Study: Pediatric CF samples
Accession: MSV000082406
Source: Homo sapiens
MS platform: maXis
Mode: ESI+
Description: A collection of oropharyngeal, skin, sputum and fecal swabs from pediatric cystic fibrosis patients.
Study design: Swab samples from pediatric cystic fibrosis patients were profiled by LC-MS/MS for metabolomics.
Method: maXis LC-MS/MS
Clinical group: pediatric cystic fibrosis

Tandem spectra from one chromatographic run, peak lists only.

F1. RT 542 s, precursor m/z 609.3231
strong (>30%): 309.2781 327.2246 553.2596 609.3226
medium (5-30%): 109.1021 159.1189 167.0481 310.2778 321.1285 328.2318 395.3630 396.3691 413.3713 479.1938 479.2628 480.2643 497.1985 507.2521 554.2573 555.2798 607.3806 607.4194

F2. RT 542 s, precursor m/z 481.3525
strong (>30%): 481.3498
medium (5-30%): 125.0966 133.0892 139.0513 149.1347 150.1315 172.1140 219.1400 223.0642 271.1966
weak (<5%): 118.0695 119.0894 121.1333 306.1405 353.2756 393.1721 412.3708 425.3420 439.3345 477.3282 478.3635 479.3669

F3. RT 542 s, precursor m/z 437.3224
strong (>30%): 437.3207
medium (5-30%): 85.0667 95.0844 107.0866 109.0639 135.1128 152.9972 159.1166 162.9751 163.1421 171.0741 175.1447 180.9942 214.1559 217.1982 242.1274 269.1337 275.2679 299.1967 301.2198 397.3091 423.3273

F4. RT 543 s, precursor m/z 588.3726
strong (>30%): 209.0072 237.0016 255.0121
medium (5-30%): 165.0159 190.9950 238.0057 311.0744
weak (<5%): 113.0568 157.0139 166.0200 171.0280 192.0039 210.0067 211.0104 221.0255 224.9981 227.0217 239.0077 256.0167 299.0766 312.0805 585.3881

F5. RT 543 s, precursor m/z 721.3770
strong (>30%): 721.3731
medium (5-30%): 149.0583 184.0743 199.1286 337.1077 533.3088 593.3222 621.3278 665.3138 718.4609 719.3937 719.4891
weak (<5%): 95.0455 145.0972 155.0815 298.1796 353.2184 365.1264 417.2766 439.3355 538.4565 679.4546

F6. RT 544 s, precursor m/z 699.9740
strong (>30%): 117.0906 184.0733 186.1233 233.1705 369.0812 389.2458 423.1277 425.1409 447.2883 479.1884 699.9755
medium (5-30%): 175.1317 215.1468 291.2136 331.2097 349.0556 367.0642 390.2568 505.3335 553.2652 621.4207 687.4749

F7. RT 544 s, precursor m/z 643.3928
strong (>30%): 267.0136 643.3922
medium (5-30%): 149.0937 177.0558 189.1124 227.1289 249.0008 276.9988 285.0289 292.9921 297.2780 313.0179 338.1095 365.1340 392.2265 413.3760 456.3369 641.3853 641.4389
weak (<5%): 337.0975 398.2206 640.4702

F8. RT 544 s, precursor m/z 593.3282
strong (>30%): 593.3282
medium (5-30%): 537.2654 538.2663 591.3124 591.4214
weak (<5%): 113.0619 190.9969 199.1318 239.0048 255.0109 256.0135 262.9936 297.2757 335.1873 392.2049 393.3562 411.3660 425.2204 426.2215 463.1925 464.1950 481.2052

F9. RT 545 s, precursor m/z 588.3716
strong (>30%): 209.0068 237.0024 255.0130
medium (5-30%): 113.0575 165.0184 181.0111 190.9971 238.0036 311.0696
weak (<5%): 192.0002 210.0133 225.0061 227.0204 227.0914 237.0766 239.0052 256.0134 257.0165 283.2684 312.0742 411.3570 586.4189

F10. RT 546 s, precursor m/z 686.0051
strong (>30%): 117.0921 175.1326 233.1729 291.2141 297.2740 351.0672 389.2478 679.4664 683.4980
medium (5-30%): 115.0774 157.1248 173.1129 177.1048 261.1086 349.2600 411.1202 437.1731 509.4064 561.3635 621.4169 683.4419 684.4734

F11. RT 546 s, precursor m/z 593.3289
strong (>30%): 591.4141 593.3273
medium (5-30%): 101.0604 113.0622 113.0928 125.0966 136.0967 167.1028 171.1173 199.1319 238.0027 239.1506 262.9916 293.1746 411.3698 412.3610 429.2484 535.2552 537.2708 538.2574 590.4006 591.3267

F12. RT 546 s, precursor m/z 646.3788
strong (>30%): 267.0132 313.0181 643.3918 644.3939
medium (5-30%): 175.1340 221.0054 249.0025 268.0129 277.1077 285.0210 292.9937 295.0114 321.0997 323.0706 341.0814 349.0634 365.1368 366.1416 367.0593 369.0804 643.4672 644.4841

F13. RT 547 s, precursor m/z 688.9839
strong (>30%): 687.4177
medium (5-30%): 233.1736 563.3740
weak (<5%): 117.0907 157.1225 204.1555 337.1038 349.2543 368.2763 389.2476 415.3158 419.1735 481.3512 483.3613 493.2383 546.3536 571.3917 621.4045 685.5060 686.3639 686.5070 687.3533

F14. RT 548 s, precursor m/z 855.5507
strong (>30%): 855.5583
medium (5-30%): 184.0745 199.1322 227.1253 233.1499 283.2563 309.2413 327.2221 383.2533 384.2075 517.3131 551.3249 552.3258 555.3394 675.3311 809.4793 813.5703 826.0213 852.4523 852.6434 853.4529 853.5444

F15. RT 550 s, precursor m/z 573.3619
strong (>30%): 211.0220 239.0180 257.0279
medium (5-30%): 139.0520 167.0307 183.0292 184.0279 193.0155 194.0216 212.0253 229.0306 258.0345 261.1099 273.0207 305.1699 313.0846 337.0963 571.3341 571.4014
weak (<5%): 165.0195 245.0256 313.2337

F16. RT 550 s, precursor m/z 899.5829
strong (>30%): 595.3415 596.3453 899.5818
medium (5-30%): 125.1347 164.1533 177.1119 218.1117 273.1922 275.0816 283.2576 284.2651 309.2759 437.2340 499.3880 515.2835 559.3194 879.5916 886.9660 896.5332 896.6194 896.7562 897.6486

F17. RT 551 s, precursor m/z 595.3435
strong (>30%): 595.3433
medium (5-30%): 539.2789
weak (<5%): 139.1096 239.0135 239.1417 257.0286 258.0303 259.0300 437.2214 465.2077 466.2146 483.2193 493.2776 494.2790 521.2659 522.2736 537.3477 540.2847 541.2858 592.3095 593.3257 593.3949

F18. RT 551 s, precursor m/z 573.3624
strong (>30%): 257.0291
medium (5-30%): 139.0392 165.0151 167.0334 171.0276 183.0288 193.0126 211.0235 227.0943 239.0163 258.0275
weak (<5%): 107.0837 169.0139 187.1455 199.0175 229.0315 243.0107 261.0148 275.0375 365.1317 395.3265 571.3417

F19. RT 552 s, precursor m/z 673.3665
strong (>30%): 407.2027 673.3692
medium (5-30%): 408.2071 499.2419 543.2256 617.3073 618.3104
weak (<5%): 89.0620 163.0759 175.1325 189.1101 257.0291 293.0294 293.0659 311.0375 333.1282 363.1435 379.2014 517.3595 561.2270 563.3774 671.4611

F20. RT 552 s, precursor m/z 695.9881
strong (>30%): 115.0753 175.1276 186.1223 233.1711 255.1539 349.2608 387.2317 389.2467 445.2750 447.2939 505.3433 693.3723 694.4780
medium (5-30%): 157.1047 177.1335 273.1928 337.1115 345.2232 371.2317 406.2810 503.3088 679.4609

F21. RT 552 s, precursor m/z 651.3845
strong (>30%): 207.0058 278.9904
medium (5-30%): 211.0932 232.9840 250.9911 260.9791 263.0725 279.9862 296.9947 298.0007 335.0482 337.1034 353.0637 363.1128 409.1246 465.1872 649.4777
weak (<5%): 188.9895 264.0671 337.0558 410.1225 651.3817

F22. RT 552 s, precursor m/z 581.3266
strong (>30%): 479.2625 581.3284
medium (5-30%): 153.0135 169.0182 172.0343 223.0211 262.9918 264.2242 271.2675 305.1341 333.1529 337.1390 405.1896 407.2029 480.2603 481.2717 507.2544 525.2743
weak (<5%): 195.0971 203.0497 250.1499 579.4360

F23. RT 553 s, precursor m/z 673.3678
strong (>30%): 407.2039 673.3667
medium (5-30%): 279.1221 408.2045 487.1694 543.2306 617.3036 618.3047 671.4590
weak (<5%): 149.0566 157.1201 187.1314 251.1188 280.1255 305.1311 337.0599 363.2274 379.2090 407.2618 409.2108 499.2414 571.3044

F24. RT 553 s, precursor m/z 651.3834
strong (>30%): 278.9881
medium (5-30%): 207.0049 232.9828 250.9944 279.9903 297.0003 335.0495 337.1052 338.1071 353.0643 409.1225 649.4326
weak (<5%): 177.1143 204.9894 253.0010 260.9728 278.9538 341.1928 379.3538 591.3704 595.3267 649.4842

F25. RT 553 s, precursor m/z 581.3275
strong (>30%): 581.3279
medium (5-30%): 101.0274 180.9935 223.0226 223.0698 243.0091 275.0599 278.1450 320.2543 379.1962 407.2035 447.3036 479.2651 481.2429 503.2894 507.2546 525.2588 539.4412 578.3895 579.4060 579.4924
weak (<5%): 579.4473

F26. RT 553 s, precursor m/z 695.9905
strong (>30%): 97.0637 115.0747 117.0889 157.1198 173.1146 175.1298 231.1300 231.1597 233.1755 277.2207 289.2013 291.2187 325.1963 337.0940 387.2349 389.2472 445.2788 505.3301 563.3646 693.3851 693.4803 694.4698

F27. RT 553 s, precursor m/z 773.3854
strong (>30%): 773.3793
medium (5-30%): 184.0743 262.9927 527.2394 699.3107 717.3272
weak (<5%): 87.0447 164.1227 205.1071 227.1540 303.0724 320.0548 432.1206 460.3517 547.3997 561.3796 643.2318 755.5372 770.5015 770.5704 771.4654 771.5466

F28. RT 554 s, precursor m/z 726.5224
strong (>30%): 115.0715 117.0906 175.1309 233.1744
medium (5-30%): 157.1215 176.1370 186.1225 291.2152 337.2773 371.2296 389.2487 429.2864 447.2914 505.3483 563.3751 669.4346 670.4504 715.5232 723.3898 723.4666 723.5219 724.5182

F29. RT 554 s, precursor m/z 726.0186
strong (>30%): 117.0907 157.1238 175.1340 186.1214 233.1750 291.2147 349.2565 447.2986 723.3942
medium (5-30%): 115.0773 157.1033 176.1337 273.1877 292.2149 309.2225 371.2272 389.2550 407.3068 505.3311 563.3712 723.4786 724.4054

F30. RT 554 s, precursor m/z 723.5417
strong (>30%): 117.0902 175.1308 233.1732 291.2141 349.2551 389.2504 447.2889 542.4446 543.4547 721.3810 721.4837
medium (5-30%): 186.1271 204.1535 215.1431 273.1869 309.2785 337.1031 425.3122 442.3383 473.8549 505.3314 720.6093

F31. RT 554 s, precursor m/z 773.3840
strong (>30%): 184.0725 773.3860
medium (5-30%): 175.0971 278.9878 307.1624 487.1739 488.1667 527.2305 643.2592 717.3138 718.3191 769.5230 770.4963 770.5781 771.4545
weak (<5%): 259.0410 337.1018 383.0602 393.0784 438.1388 499.2211 736.5988

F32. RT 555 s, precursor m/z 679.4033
strong (>30%): 679.4036
medium (5-30%): 337.1042 365.1381 366.1382 623.3393 676.3659 677.3872
weak (<5%): 96.0815 133.1043 166.0642 195.0131 199.1287 274.9657 310.1872 324.0710 353.2532 365.3403 421.2886 446.4001 579.8608 664.9519 677.4491

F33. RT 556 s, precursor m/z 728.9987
strong (>30%): 117.0894 175.1320 447.2938 728.9951
medium (5-30%): 157.1250 184.0717 186.1281 233.1730 244.1633 273.1907 389.2499 390.2561 505.3313 563.3683 621.4137 669.4406 718.0138 726.0170 726.4746 726.5657 727.3840 727.4719

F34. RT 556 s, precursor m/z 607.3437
strong (>30%): 605.3240 607.3414
medium (5-30%): 105.0690 107.0888 153.0206 171.0265 179.1430 197.0027 207.1317 209.1168 271.0072 271.0336 291.1279 328.1849 405.1784 405.2220 441.1248 477.2032 549.2707 550.2720 551.2863 605.3988

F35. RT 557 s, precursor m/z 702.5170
strong (>30%): 184.0733 540.4596 542.4424
medium (5-30%): 133.0871 141.1633 285.1012 337.2663 339.2917 365.1344 369.0797 425.1422 493.2798 522.4484 541.4592 543.4474 687.4814 698.9622 699.4053 699.4724 700.4589 700.4980 702.5114

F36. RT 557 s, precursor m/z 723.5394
strong (>30%): 117.0907 175.1322 233.1748 291.2169 349.2576 389.2505 447.2961 721.3843
medium (5-30%): 115.0761 157.1186 186.1250 215.1435 231.1564 244.1634 251.1868 292.2162 331.2181 367.2654 425.3065 505.3323 563.3688 621.4290

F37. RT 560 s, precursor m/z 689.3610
strong (>30%): 479.2580 497.2721 689.3636
medium (5-30%): 169.0156 189.1121 197.0052 215.0168 233.0874 289.0883 307.0501 337.1166 395.2043 423.1912 441.1966 480.2707 498.2722 633.2949 634.2980 635.3038 686.4918 687.4248 687.4916

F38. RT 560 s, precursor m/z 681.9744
strong (>30%): 203.1288 271.0808 401.2184 679.4055 680.4083
medium (5-30%): 87.0442 117.0925 133.0827 177.1129 215.0178 221.1385 233.1731 243.0854 253.0699 289.0930 299.1455 345.1523 365.1321 366.1322 457.2757 475.2786 680.4601

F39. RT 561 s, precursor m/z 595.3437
strong (>30%): 595.3442
medium (5-30%): 199.1281 257.0274 309.2807 310.2848 539.2816 540.2773 592.4182
weak (<5%): 91.0527 109.1035 133.0847 139.1105 149.0593 239.0216 239.1455 259.0304 332.2734 357.2041 421.3528 465.2010 483.2061 593.4254

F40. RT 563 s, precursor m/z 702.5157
strong (>30%): 184.0716 540.4587
medium (5-30%): 115.0803 175.1362 285.2013 339.2904 377.3342 540.5121 541.4683 560.3940 586.3996 613.3486 687.4857 699.4384 700.4904
weak (<5%): 121.1013 245.1721 369.0734 378.3246 397.2634 455.3428 555.2750

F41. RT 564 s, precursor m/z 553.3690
strong (>30%): 553.3682
medium (5-30%): 197.0782 249.0789 297.2226 449.2533 551.3011 551.4371
weak (<5%): 95.0872 133.0762 145.1102 159.0777 161.1341 200.0977 203.0707 252.2690 267.2025 287.1648 355.0809 399.3053 413.3227 535.3542 550.4364

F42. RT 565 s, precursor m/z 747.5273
strong (>30%): 747.5263
medium (5-30%): 124.9919 133.0866 149.0581 175.1340 183.1060 184.0698 184.1371 185.0774 214.1541 309.2034 328.0958 337.1063 361.2722 505.3540 545.1750 586.4662 603.5534 745.3879 745.4486 745.4730 745.5389

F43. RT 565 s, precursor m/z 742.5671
strong (>30%): 311.2910
medium (5-30%): 91.0570 133.0820 171.1363 184.0710 227.1960 235.1278 243.2106 244.2122 260.2344 278.2480 312.2956 364.3147 367.1097 396.3426 532.3693 544.5131 709.4869 725.5384 739.4940 740.4843 742.5618

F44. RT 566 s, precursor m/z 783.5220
strong (>30%): 184.0714 783.5186
medium (5-30%): 127.0812 139.0765 177.1070 194.1614 197.1203 234.2253 257.1557 294.2390 309.2787 310.2826 311.2934 405.3016 443.3098 496.8242 545.4418 578.5233 669.4277 724.3794 780.5519 781.5417

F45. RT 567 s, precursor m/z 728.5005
strong (>30%): 184.0702 728.5032
medium (5-30%): 117.0874 164.9216 173.1225 175.1328 185.0877 186.1202 289.2017 337.2716 339.2877 447.2935 545.4521 564.3964 669.4738 719.0720 724.4307 725.3926 725.4854 726.0274 726.5093 726.5889

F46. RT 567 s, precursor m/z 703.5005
strong (>30%): 184.0716 703.4984
medium (5-30%): 227.1288 275.0525 305.0625 311.2872 321.0579 331.0415 339.2943 349.0454 351.0721 361.1588 367.0685 368.0654 476.2335 540.4527 563.3885 701.3630 701.4598 701.5129
weak (<5%): 322.0614 586.4170

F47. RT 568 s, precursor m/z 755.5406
strong (>30%): 117.0905 175.1303 186.1232 233.1745 291.2179 506.3357 755.5444
medium (5-30%): 133.0836 157.1229 184.0715 215.1478 243.2088 245.1675 251.2169 273.1874 309.2296 447.2948 505.3282 576.5085 621.4239 752.5371 753.5524

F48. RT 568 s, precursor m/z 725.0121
strong (>30%): 723.3907 723.4841
medium (5-30%): 115.0791 145.1035 157.1181 175.1333 177.1141 186.1248 214.1367 231.1528 233.1740 291.2079 291.2342 309.2291 337.2694 361.2791 362.2728 364.2625 586.4052 621.3112 679.4684 722.5027

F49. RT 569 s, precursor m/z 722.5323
strong (>30%): 115.0739 117.0908 157.1242 175.1302 227.1252 233.1754 261.1029 283.0092 311.2272 361.2832 362.2842 387.2418 388.2608 397.3718 556.4457 560.4846 563.3830 621.3163 702.5006 719.4926 720.5125 720.6006

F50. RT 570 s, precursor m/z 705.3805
strong (>30%): 184.0725 705.3827
medium (5-30%): 361.1601 447.1974 476.2389 477.2409 649.3116 703.5004
weak (<5%): 117.0902 247.8405 279.1895 305.0706 322.0628 339.2885 362.1642 363.1717 365.1322 701.5155 702.4680 702.5270 702.9583 703.4514

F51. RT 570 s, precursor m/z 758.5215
strong (>30%): 175.1312 184.0711 233.1743 560.4920 755.5349 756.5580 758.5241
medium (5-30%): 99.0789 157.1042 186.1252 204.1518 215.1567 302.2069 389.2505 505.3339 622.4181 679.4557 722.5537 722.5897 723.5552 737.4946 755.4196

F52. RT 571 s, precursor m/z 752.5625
strong (>30%): 117.0905 175.1347 186.1228 233.1743 244.1648 291.2177 447.2946 465.3394
medium (5-30%): 157.1199 251.1834 309.2283 331.2153 349.2609 367.2706 407.2989 408.3035 505.3341 563.3775 616.4538 621.4154 679.4589 750.4866

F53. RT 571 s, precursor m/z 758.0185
strong (>30%): 175.1320 758.0198
medium (5-30%): 115.0759 117.0900 157.1200 184.0723 186.1260 215.1422 233.1761 244.1670 291.2163 313.1957 331.2079 389.2506 447.2889 505.3334 560.4993 622.4268 679.4632 737.5100 754.5333 755.5512

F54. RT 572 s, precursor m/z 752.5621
strong (>30%): 117.0901 175.1320 233.1728 291.2174 389.2505 447.2900
medium (5-30%): 115.0757 157.1200 186.1214 215.1430 244.1653 273.1876 302.2048 309.2253 313.1967 349.2572 367.2662 407.3003 563.3696 621.4165 679.4545 752.5618

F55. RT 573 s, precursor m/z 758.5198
strong (>30%): 117.0910 175.1319 186.1231 389.2504 447.2914 758.5182
medium (5-30%): 157.1031 184.0736 215.1395 233.1731 273.1835 291.2169 390.2551 505.3345 563.3747 564.3793 621.4180 679.4556 755.0386 755.5447 756.0384 756.5319

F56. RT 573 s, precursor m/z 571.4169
strong (>30%): 571.4146
medium (5-30%): 569.4321
weak (<5%): 90.9746 95.0827 97.0680 165.1260 169.0190 188.0903 190.1047 217.1053 223.1301 243.0188 307.1851 360.2604 384.3662 399.3059 400.3750 427.3551 445.9507 455.3273 511.3348 520.4238

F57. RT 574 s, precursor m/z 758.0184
strong (>30%): 758.0196
medium (5-30%): 117.0897 175.1318 184.0715 186.1224 215.1420 233.1736 244.1646 291.2181 302.2067 389.2497 445.2837 447.2938 505.3349 563.3752 621.4188 679.4552 737.4957 754.5378 755.0417 755.5364 756.0392

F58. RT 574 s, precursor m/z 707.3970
strong (>30%): 184.0737 707.3954
medium (5-30%): 651.3307 652.3384 705.3827
weak (<5%): 157.1209 185.0752 268.0178 295.0095 297.0144 313.0174 365.1345 447.1956 476.2332 505.2763 521.1915 577.2628 578.2586 595.2721 704.5273 705.4561 705.5369

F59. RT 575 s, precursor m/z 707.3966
strong (>30%): 707.3959
medium (5-30%): 184.0731 577.2600 651.3338 652.3359
weak (<5%): 185.0747 295.0074 296.0138 297.0101 313.0207 314.0224 315.0245 333.0358 521.2086 533.2635 539.2839 578.2631 595.2686 633.3228 653.3370 705.3785 705.4634

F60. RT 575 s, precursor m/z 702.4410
strong (>30%): 295.0071 313.0181
medium (5-30%): 184.0711 223.0214 249.0011 267.0146 276.9959 296.0122 311.0080 314.0206 351.0728 369.0799 425.1420
weak (<5%): 221.0102 251.0167 268.0146 315.0253 321.0548 370.0825 379.1386 426.1419 481.2075

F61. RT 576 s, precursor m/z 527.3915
strong (>30%): 527.3898
medium (5-30%): 104.1066 109.0999 137.0927 139.1504 171.0067 173.0748 177.0909 182.0759 187.1424 191.1087 192.1502 193.1184 209.1168 227.1303 266.2856 303.2387 385.2532 415.3541 469.3624 492.3622 525.4094

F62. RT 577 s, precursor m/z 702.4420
strong (>30%): 295.0076 313.0182
medium (5-30%): 184.0720 223.0227 249.0021 251.0179 267.0120 276.9994 296.0120 311.0046 314.0241 333.0358 351.0698 369.0812 425.1446 481.1978 702.4490
weak (<5%): 117.0874 297.0129 312.2977 315.0278 426.1456

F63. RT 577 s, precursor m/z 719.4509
strong (>30%): 228.1280 255.0104 265.0004 283.0053 293.0677 294.0645 311.0072 311.0755 321.0580 323.1461 337.1000 339.0724 367.1388 395.1358 423.1998 433.2226 437.2141 525.2739 531.3706 667.3317 702.5100 717.5013
